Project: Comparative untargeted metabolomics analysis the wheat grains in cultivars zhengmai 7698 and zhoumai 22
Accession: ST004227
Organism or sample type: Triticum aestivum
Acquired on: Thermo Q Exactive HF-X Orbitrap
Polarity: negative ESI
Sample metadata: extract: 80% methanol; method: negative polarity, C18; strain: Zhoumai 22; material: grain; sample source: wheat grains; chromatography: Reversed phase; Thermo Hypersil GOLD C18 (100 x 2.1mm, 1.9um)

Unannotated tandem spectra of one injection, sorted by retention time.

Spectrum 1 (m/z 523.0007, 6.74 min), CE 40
66.9884|26; 95.9194|30; 112.9855|86;
141.8174|30; 146.0868|31; 180.9739|33;
301.0009|100; 326.9921|40; 374.9989|34;
376.9912|37; 378.9845|68; 442.9910|40;
447.1324|32; 462.9963|92; 482.9994|81;
503.0076|86

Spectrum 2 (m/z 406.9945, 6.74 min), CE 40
90.9945|9; 92.9950|10; 130.9928|7;
135.1021|8; 160.0087|7; 178.9939|8;
215.1256|29; 215.1521|56; 216.9911|8;
226.9944|7; 238.9947|10; 240.9918|12;
242.9876|8; 250.9960|11; 252.9911|16;
259.0003|11; 276.9031|7; 280.9875|8;
286.9977|14; 288.9919|12; 290.9911|31;
298.9944|12; 300.9731|9; 301.0074|11;
302.9878|9; 307.0031|15; 316.9903|12;
318.9867|33; 322.9970|10; 326.9932|64;
338.9925|29; 340.9888|13; 346.9970|66;
358.9969|13; 366.9934|94; 387.0035|100

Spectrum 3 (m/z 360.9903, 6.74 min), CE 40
89.0232|17; 92.9951|6; 112.9852|4;
116.9955|3; 157.0111|15; 178.9934|4;
204.9910|6; 214.9925|6; 216.9909|4;
220.1481|7; 221.1544|24; 224.9981|3;
228.9903|4; 233.0037|3; 235.0018|3;
236.1053|18; 242.9875|3; 244.9861|4;
247.2103|8; 250.9939|5; 252.9884|30;
254.9856|28; 264.9911|6; 266.9902|7;
271.0022|3; 272.9947|16; 280.9883|18;
290.9904|13; 292.9890|8; 293.1756|20;
294.9834|5; 300.9943|51; 312.9919|3;
320.9971|41; 340.9919|60; 360.9912|100

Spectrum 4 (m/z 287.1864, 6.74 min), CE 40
59.0131|3; 91.0549|3; 116.9960|8;
140.9955|4; 141.0927|6; 142.9930|3;
154.9937|7; 173.1348|6; 175.1498|4;
178.9950|6; 190.9931|6; 192.9908|4;
199.0013|4; 202.9944|3; 206.9893|4;
207.1779|5; 216.9894|20; 218.9855|11;
219.1385|19; 220.9855|4; 225.1860|22;
226.9922|17; 238.9967|7; 241.1245|5;
241.1808|28; 242.9888|4; 243.1030|4;
243.1405|8; 246.9991|20; 247.0271|3;
259.1314|10; 266.9906|85; 267.0223|3;
269.1784|4; 271.0997|3; 287.1904|100

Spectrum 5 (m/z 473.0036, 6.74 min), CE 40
58.9344|6; 166.9943|6; 214.1736|100;
216.9915|8; 242.9915|7; 243.7651|7;
244.1505|6; 247.0021|9; 249.1967|6;
266.9913|8; 276.9910|11; 290.9872|7;
296.9989|8; 301.0048|19; 305.0050|5;
306.9845|8; 324.9936|12; 326.9898|9;
328.9875|24; 332.9944|9; 345.0020|12;
348.9926|12; 364.9878|13; 366.9957|8;
368.9999|14; 372.9943|9; 382.1224|6;
392.9901|31; 412.9946|34; 433.0006|32;
453.0088|35; 472.9969|96

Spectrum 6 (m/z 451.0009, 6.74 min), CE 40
78.9586|12; 80.8774|11; 110.9759|34;
178.9485|12; 178.9653|25; 192.9919|12;
215.1529|60; 215.1796|71; 240.9912|15;
247.0032|21; 264.9919|23; 266.9880|19;
278.9860|17; 287.0158|11; 300.9896|38;
302.9878|28; 306.9834|22; 314.9912|24;
320.9966|12; 322.9922|13; 326.9889|24;
330.9844|27; 340.9890|28; 342.9890|21;
344.9984|11; 350.9970|41; 364.9886|17;
370.9910|71; 390.9958|97; 410.9976|100;
431.0049|86

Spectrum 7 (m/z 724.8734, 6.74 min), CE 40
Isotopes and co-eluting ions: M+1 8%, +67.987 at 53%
189.9817|27; 197.1647|28; 231.9543|27;
256.2384|29; 301.0014|100

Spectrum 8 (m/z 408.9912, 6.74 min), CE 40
68.9948|12; 108.9905|10; 116.9957|8;
146.9876|8; 152.9964|12; 166.9943|5;
204.9906|10; 213.9855|100; 214.9943|10;
249.1619|7; 251.9786|6; 252.9931|22;
254.9904|6; 264.9911|9; 273.0009|11;
280.9858|12; 288.9924|13; 290.9889|13;
301.0151|8; 302.9852|28; 304.9863|17;
308.9944|6; 318.9845|8; 321.0000|19;
329.0002|25; 340.9815|31; 343.0029|7;
348.9987|25; 368.9893|55; 388.9941|54

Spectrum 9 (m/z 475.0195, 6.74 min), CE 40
112.9856|7; 121.9134|7; 181.0115|9;
214.8366|100; 249.0032|8; 288.9930|10;
290.9907|10; 300.9868|26; 302.9883|8;
326.9930|27; 328.9977|7; 339.3831|7;
364.9903|11; 374.9982|27; 394.9979|31;
407.2871|22; 414.9953|41; 434.9964|38;
455.0067|46

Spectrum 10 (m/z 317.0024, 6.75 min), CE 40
112.9845|100; 130.9915|2; 180.9724|11;
214.1566|4; 228.9887|2; 230.9893|1;
248.9636|3; 256.9826|2; 266.9870|2;
276.9885|3; 296.9948|3; 300.9802|1

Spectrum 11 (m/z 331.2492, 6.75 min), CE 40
116.9961|2; 127.1128|2; 137.0975|2;
140.9964|2; 143.1078|2; 166.9936|2;
178.9941|3; 185.1176|9; 193.0863|2;
202.9947|2; 204.9920|2; 207.1018|2;
214.9003|11; 214.9255|3; 214.9956|3;
215.1286|11; 216.9894|5; 223.0020|2;
240.9930|4; 242.9887|2; 244.9841|6;
250.9917|5; 262.9966|4; 263.1686|4;
264.9939|4; 266.9883|2; 271.0003|7;
282.9848|3; 290.9914|29; 295.2314|2;
300.9786|3; 302.9852|5; 310.9916|16;
313.1825|3; 313.2385|7; 331.2539|100

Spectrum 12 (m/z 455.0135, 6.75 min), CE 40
92.9949|10; 108.9904|7; 110.1187|6;
112.9855|25; 114.9897|8; 228.9900|6;
240.9891|6; 250.9676|6; 264.9894|6;
278.9880|7; 288.9936|12; 290.9909|17;
300.9982|19; 307.0003|7; 310.9961|17;
318.9863|7; 326.9924|20; 328.9890|16;
331.0001|11; 347.0004|8; 354.9902|19;
368.9924|7; 374.9860|34; 394.9979|33;
414.9892|40; 435.0024|42; 455.0091|100

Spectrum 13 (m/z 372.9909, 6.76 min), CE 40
59.0131|8; 59.9093|6; 108.9904|9;
116.9960|10; 130.9930|7; 146.9622|34;
146.9883|8; 174.9556|61; 176.9978|7;
192.9904|13; 202.9947|7; 208.9782|12;
216.9895|35; 225.0099|26; 226.9954|12;
228.9923|22; 237.0004|8; 240.9925|9;
247.0026|9; 248.9976|12; 264.9890|58;
266.9859|90; 278.9880|7; 282.9828|9;
285.0003|24; 286.9991|19; 292.9896|38;
300.9929|30; 302.9934|20; 304.9154|42;
304.9898|28; 312.9966|54; 324.9991|12;
332.9912|68; 352.9944|100; 357.0146|42

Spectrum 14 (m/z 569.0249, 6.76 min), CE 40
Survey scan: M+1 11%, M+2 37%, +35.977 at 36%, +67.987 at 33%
107.9502|24; 190.9944|33; 199.1992|23;
300.9915|89; 336.1026|30; 364.9857|40;
384.9954|37; 405.0003|58; 445.0111|31;
509.0107|41; 536.3651|29; 549.0098|33;
569.0208|100

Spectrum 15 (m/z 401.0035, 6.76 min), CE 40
112.9856|15; 116.9951|6; 159.0060|5;
178.9936|6; 216.9905|10; 228.9919|7;
231.0072|5; 235.0021|5; 244.9859|9;
247.0031|5; 252.9921|13; 264.9936|14;
265.1431|26; 266.9896|13; 271.0030|5;
272.9965|7; 276.9972|4; 280.9866|5;
290.9915|12; 292.9867|10; 294.9856|12;
297.0002|8; 300.9896|25; 302.9899|5;
312.9969|13; 314.9928|12; 316.9835|8;
320.9941|23; 332.9967|8; 333.1342|8;
333.2093|7; 340.9920|59; 352.9903|13;
360.9983|41; 380.9959|51; 400.9988|100

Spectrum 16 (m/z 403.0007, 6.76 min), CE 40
53.9725|3; 57.9093|4; 68.9949|5;
92.9952|5; 102.1337|4; 116.9957|6;
140.9960|5; 175.7900|4; 178.9950|5;
204.9884|5; 216.9918|6; 217.8408|5;
226.9935|7; 228.9918|7; 242.9887|5;
254.9893|6; 256.9856|7; 266.9901|15;
274.9956|8; 276.9914|9; 278.9884|7;
295.0031|8; 296.9995|5; 300.9721|8;
302.9904|8; 314.9919|32; 316.9886|20;
322.9982|8; 334.9947|10; 335.2274|12;
342.9897|32; 351.2182|4; 352.9866|4;
362.9959|39; 382.9946|36; 402.9988|100

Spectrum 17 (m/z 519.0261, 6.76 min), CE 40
110.9750|20; 150.9539|24; 167.2026|18;
178.9486|28; 211.1645|18; 214.9975|21;
300.9995|100; 314.9893|48; 333.1597|22;
334.9951|28; 350.9904|21; 355.0048|29;
395.0145|23; 398.9948|25; 419.0006|26;
438.9980|53; 459.0046|42; 478.9991|32;
499.0137|58

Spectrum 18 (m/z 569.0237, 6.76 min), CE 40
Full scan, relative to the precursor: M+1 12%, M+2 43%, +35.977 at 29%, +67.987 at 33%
112.9855|10; 163.8746|9; 179.0161|10;
213.8304|9; 213.9445|49; 213.9707|100;
215.2165|9; 252.9901|10; 300.9854|40;
314.9894|10; 364.9854|16; 384.9971|21;
387.1385|10; 405.0005|14; 423.0067|11;
425.0040|17; 509.0011|11; 529.0078|15;
549.0292|15; 569.0203|39

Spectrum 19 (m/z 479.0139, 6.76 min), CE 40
56.0867|7; 60.0690|5; 71.8979|6;
112.9852|8; 142.9922|6; 152.9962|7;
180.9891|7; 214.1114|100; 226.9950|10;
240.9917|10; 266.9913|6; 292.9880|7;
295.0056|7; 300.9877|29; 302.9881|10;
314.9901|7; 328.9903|8; 338.9904|8;
350.9933|12; 355.0042|6; 358.9969|8;
378.9978|8; 390.9870|10; 398.9984|21;
410.9936|7; 418.9946|19; 439.0016|29;
459.0011|24; 479.0146|70

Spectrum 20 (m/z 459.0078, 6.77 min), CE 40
116.9947|7; 178.8506|8; 214.2688|62;
240.9895|6; 247.0018|9; 250.9943|9;
272.9975|7; 285.0002|7; 301.0070|13;
302.9916|20; 314.9890|10; 319.0020|9;
325.1476|8; 330.9865|12; 332.9999|10;
338.8387|7; 338.9901|11; 350.9913|12;
352.9871|14; 354.9836|11; 359.0023|27;
374.9937|9; 378.9966|26; 388.9995|7;
390.9893|11; 399.0034|30; 418.9901|35;
439.0021|39; 459.0055|100

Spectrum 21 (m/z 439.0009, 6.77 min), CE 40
94.9956|6; 100.0589|6; 108.9900|7;
112.9846|7; 166.9245|7; 171.9087|6;
217.2072|29; 217.2336|19; 252.9902|7;
264.9918|16; 266.9886|8; 271.0025|7;
288.9922|9; 290.9887|10; 292.9875|6;
298.9974|7; 301.0054|14; 302.9888|19;
309.0020|7; 319.0047|10; 330.9825|13;
338.9932|23; 350.9936|12; 352.9864|7;
354.9870|7; 358.9963|29; 370.2383|6;
370.9987|9; 371.2469|10; 378.9955|43;
399.0018|42; 418.9294|7; 419.0023|44;
439.0059|100

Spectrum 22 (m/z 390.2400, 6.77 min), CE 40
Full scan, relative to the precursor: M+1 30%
83.0186|1; 100.0765|1; 175.0141|9;
232.0874|1; 248.1037|7; 264.9919|1;
289.1579|1; 300.9640|1; 301.0025|2;
305.1743|4; 330.9973|1; 349.9951|1;
350.9934|1; 370.0017|1; 370.9928|1;
372.2293|7; 390.2399|100

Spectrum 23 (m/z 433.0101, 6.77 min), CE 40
92.9278|6; 92.9949|6; 116.9959|5;
152.9970|16; 166.9932|8; 180.9920|5;
216.9914|7; 228.9909|7; 240.9914|10;
256.9866|6; 264.9927|10; 266.8503|5;
266.9886|10; 276.9944|13; 278.9900|9;
288.9946|8; 292.9861|8; 296.9987|10;
301.0108|12; 302.9901|6; 304.9869|8;
306.9868|19; 309.0020|5; 312.9919|8;
324.9921|8; 326.9916|9; 329.0036|5;
333.0020|20; 345.0018|8; 352.9927|33;
361.2912|17; 364.9910|13; 372.9978|27;
392.9964|38; 413.0033|44; 433.0082|100

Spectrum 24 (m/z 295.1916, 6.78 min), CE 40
86.9934|2; 92.9952|2; 102.9882|3;
108.9903|1; 114.9888|5; 130.9827|17;
136.9330|1; 140.9956|1; 158.9778|29;
164.9284|3; 178.9942|5; 190.9935|2;
206.9891|3; 207.0083|1; 214.9956|4;
216.9915|3; 217.9007|2; 217.9266|6;
226.9686|5; 226.9959|6; 227.1651|12;
228.9884|8; 233.1940|2; 235.0023|5;
244.9866|3; 247.0023|3; 249.1477|9;
251.2016|33; 254.9896|7; 255.0148|5;
266.9852|10; 274.9971|6; 275.0233|2;
277.1810|8; 279.9817|1; 295.1920|100

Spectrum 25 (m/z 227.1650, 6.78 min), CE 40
70.9981|2; 86.9934|3; 92.9949|2;
101.0246|1; 102.9875|6; 114.9875|7;
116.9954|2; 128.9958|3; 130.9825|36;
140.9948|8; 142.9913|7; 156.9911|2;
158.9777|46; 159.0045|2; 159.0653|1;
163.0004|5; 166.9944|2; 167.0126|1;
176.9970|2; 178.9920|15; 181.0081|1;
181.0734|4; 186.9850|2; 187.0018|3;
187.0189|2; 199.0010|3; 206.9871|14;
207.0057|3; 209.1199|2; 209.1551|1;
215.9184|1; 216.2698|3; 227.1649|100

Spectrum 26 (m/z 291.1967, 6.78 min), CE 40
60.0218|10; 72.8947|11; 78.8742|8;
86.9857|16; 108.9907|24; 112.9858|35;
116.9962|14; 121.1023|20; 125.0974|10;
140.9969|15; 146.9622|11; 154.9755|10;
154.9945|39; 166.9938|21; 174.9578|17;
178.9953|9; 187.0011|26; 193.0091|11;
194.9880|11; 202.9952|41; 204.9891|95;
207.1417|15; 216.2525|19; 219.1772|20;
223.0018|34; 230.9905|34; 235.1741|11;
240.9935|56; 242.9907|29; 250.9931|100;
262.9961|15; 263.1673|64; 270.9832|51;
271.0082|73; 273.1891|16; 281.0687|10

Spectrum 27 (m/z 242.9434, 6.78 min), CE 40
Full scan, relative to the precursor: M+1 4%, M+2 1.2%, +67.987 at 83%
92.9950|1; 116.9950|1; 118.9652|15;
128.9951|1; 146.9602|72; 160.9757|4;
174.9554|100; 174.9927|1; 181.1590|4;
194.9862|2; 202.9913|3; 223.0016|3;
225.1494|8

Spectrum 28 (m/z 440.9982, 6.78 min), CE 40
92.9954|12; 116.9953|11; 118.9664|11;
146.9598|75; 151.0090|9; 174.9553|100;
214.9956|13; 215.9767|56; 216.0029|32;
216.9910|10; 240.9924|12; 264.9929|32;
266.9897|26; 300.9829|19; 304.9140|84;
312.9934|16; 314.9920|34; 316.9880|20;
320.9981|13; 333.0004|15; 336.9931|14;
340.9991|17; 352.9910|30; 360.9995|40;
377.2882|17; 380.9892|48; 400.9959|63;
421.0001|69

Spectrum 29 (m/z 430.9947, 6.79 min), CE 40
112.9857|28; 114.9882|16; 116.9956|14;
130.9832|20; 135.0311|23; 135.9102|10;
158.9778|64; 164.9284|11; 214.9525|100;
214.9938|14; 216.9901|12; 223.0006|12;
226.9684|37; 228.9915|13; 264.9923|28;
266.9866|12; 276.9925|11; 283.0002|16;
300.9967|50; 302.9911|42; 310.9987|15;
311.2262|20; 314.9911|28; 316.9874|13;
324.9945|12; 330.9892|41; 342.9874|30;
344.9794|16; 350.9933|64; 360.9969|10;
362.9955|19; 364.9912|16; 370.9896|69;
390.9958|100; 411.0020|85

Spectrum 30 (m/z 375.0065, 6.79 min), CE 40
79.9568|9; 92.9952|8; 102.9557|100;
112.9844|23; 137.0962|35; 151.1136|10;
170.9443|11; 209.1190|8; 216.9904|8;
218.9874|7; 223.1369|19; 228.9917|15;
231.1021|10; 238.9318|23; 240.9921|17;
245.1174|10; 247.0010|11; 259.0018|11;
264.9939|16; 266.9906|20; 268.9886|13;
274.9975|17; 276.9927|8; 278.9880|8;
286.9981|9; 288.9934|11; 290.9899|9;
295.0040|14; 300.9922|12; 306.9869|17;
307.1926|46; 314.9925|60; 326.9926|16;
329.1740|85; 334.9951|41; 354.9922|72

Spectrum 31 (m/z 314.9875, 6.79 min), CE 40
74.0348|4; 92.9956|5; 108.9902|5;
110.9744|42; 116.9951|8; 139.0406|15;
150.9556|13; 178.9497|19; 178.9646|12;
178.9943|18; 214.9956|6; 216.9919|17;
226.9950|15; 228.9890|49; 244.9847|19;
247.0021|15; 247.2091|9; 254.9879|8;
264.9922|9; 266.9854|100; 268.2394|4;
274.9929|31; 286.9950|7; 294.9863|89;
296.2354|6; 300.9865|18

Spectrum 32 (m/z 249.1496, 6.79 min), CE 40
112.9844|100; 180.9723|4; 228.9887|5;
249.1487|6

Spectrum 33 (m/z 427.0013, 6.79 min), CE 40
86.9856|8; 92.9954|7; 112.9843|36;
134.0531|6; 142.0200|6; 154.9742|11;
158.9906|6; 180.9735|6; 202.9928|7;
204.9911|9; 222.9639|19; 223.0013|8;
226.9928|6; 238.9962|7; 240.9909|7;
244.9876|7; 252.9920|13; 288.9928|7;
290.9546|13; 290.9904|26; 298.9981|8;
300.9898|30; 302.9906|6; 311.2288|8;
318.9881|19; 321.0018|9; 326.9920|23;
338.9871|29; 340.9876|12; 346.9877|29;
359.0016|11; 366.9965|27; 379.0032|7;
386.9919|37; 407.0020|34; 426.9991|100

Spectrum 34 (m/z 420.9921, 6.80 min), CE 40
78.9584|15; 92.9952|12; 120.9621|27;
147.9369|11; 148.8184|11; 148.9561|79;
216.9464|34; 226.9949|17; 252.9907|15;
264.9944|33; 266.9882|25; 270.2531|12;
272.9970|13; 284.9364|38; 284.9960|14;
296.9992|17; 301.0009|62; 312.9911|25;
314.9919|35; 316.9884|15; 320.9998|41;
330.9892|14; 332.9994|25; 336.9959|16;
340.9937|82; 352.9931|43; 360.9915|55;
372.9934|15; 380.9926|65; 400.9983|100

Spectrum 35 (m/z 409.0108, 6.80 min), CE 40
74.1047|12; 92.9958|19; 116.9955|20;
142.9937|17; 146.9880|24; 152.9962|20;
178.9932|15; 252.9932|33; 262.9973|13;
264.9897|23; 280.9845|20; 284.9997|13;
288.9938|23; 290.9886|24; 300.9892|73;
302.9852|59; 304.9861|21; 308.9978|18;
320.9977|18; 324.9934|14; 328.9947|44;
338.9891|17; 340.9897|57; 348.9988|46;
368.9872|100; 388.9971|91; 398.1724|11

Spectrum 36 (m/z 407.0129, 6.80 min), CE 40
92.9953|16; 116.9953|17; 146.0140|9;
204.9923|14; 216.9911|8; 240.9901|19;
242.9902|10; 252.9908|23; 259.0025|23;
266.9921|11; 271.0009|13; 276.0220|10;
276.9900|11; 288.9972|15; 290.9912|46;
300.9963|15; 307.0019|18; 318.9872|39;
326.9940|73; 336.9952|11; 338.9903|28;
340.9814|11; 342.9848|13; 346.9886|71;
366.9939|89; 375.1867|12; 387.0001|100

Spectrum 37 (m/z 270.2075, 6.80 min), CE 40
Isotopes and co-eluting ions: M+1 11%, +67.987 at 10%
68.9414|1; 180.1365|1; 209.1697|1;
209.1905|27; 216.8615|6; 226.2180|1;
229.9951|1; 250.0023|2; 252.1967|4;
253.1806|21; 270.2075|100

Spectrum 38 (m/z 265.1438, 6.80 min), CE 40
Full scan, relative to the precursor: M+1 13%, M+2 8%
55.9703|1; 59.0130|4; 68.9950|1;
79.9569|3; 92.9951|1; 96.9590|39;
101.8836|1; 112.9857|4; 116.9958|3;
128.9958|2; 176.9973|3; 177.1301|1;
177.1654|1; 178.9918|11; 181.0097|1;
184.9859|1; 194.9892|2; 197.0035|2;
197.1555|5; 203.1465|2; 204.9921|2;
214.9955|2; 216.9890|28; 217.1226|2;
221.1206|3; 221.1302|2; 221.1544|57;
224.9989|4; 236.9980|1; 237.1147|1;
237.1499|2; 244.9823|24; 265.1456|100

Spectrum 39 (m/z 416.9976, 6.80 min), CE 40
70.8769|5; 102.9565|14; 116.9960|6;
140.9970|5; 177.0921|7; 178.9939|8;
228.9903|10; 238.9953|7; 240.9922|14;
248.9990|6; 252.9904|9; 266.9911|8;
273.2447|5; 278.9911|8; 288.9947|19;
290.9853|42; 297.9901|6; 300.9763|8;
301.0130|11; 308.9985|18; 310.9920|6;
313.2433|10; 316.9853|12; 326.9892|8;
328.9912|19; 336.9987|23; 348.9988|9;
349.1057|14; 349.2001|52; 351.0049|5;
356.9886|42; 371.1960|12; 376.9945|57;
396.9997|62; 399.0677|14; 417.0018|100

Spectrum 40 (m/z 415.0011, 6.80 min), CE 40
102.9561|7; 112.9855|7; 174.1157|5;
190.9929|5; 202.9938|5; 226.9942|5;
228.9910|6; 238.9942|6; 240.9909|10;
247.0006|5; 250.9970|6; 259.0027|6;
266.9886|9; 268.9876|6; 278.9902|8;
279.2335|5; 286.9948|6; 288.9911|7;
290.9885|11; 295.0031|7; 300.9740|10;
301.0128|9; 306.9820|5; 314.9903|12;
316.9854|5; 326.9867|20; 328.9893|18;
330.8570|5; 330.9998|5; 334.9960|14;
344.9828|5; 346.9965|8; 354.9949|20;
374.9978|37; 394.9983|39; 415.0019|100
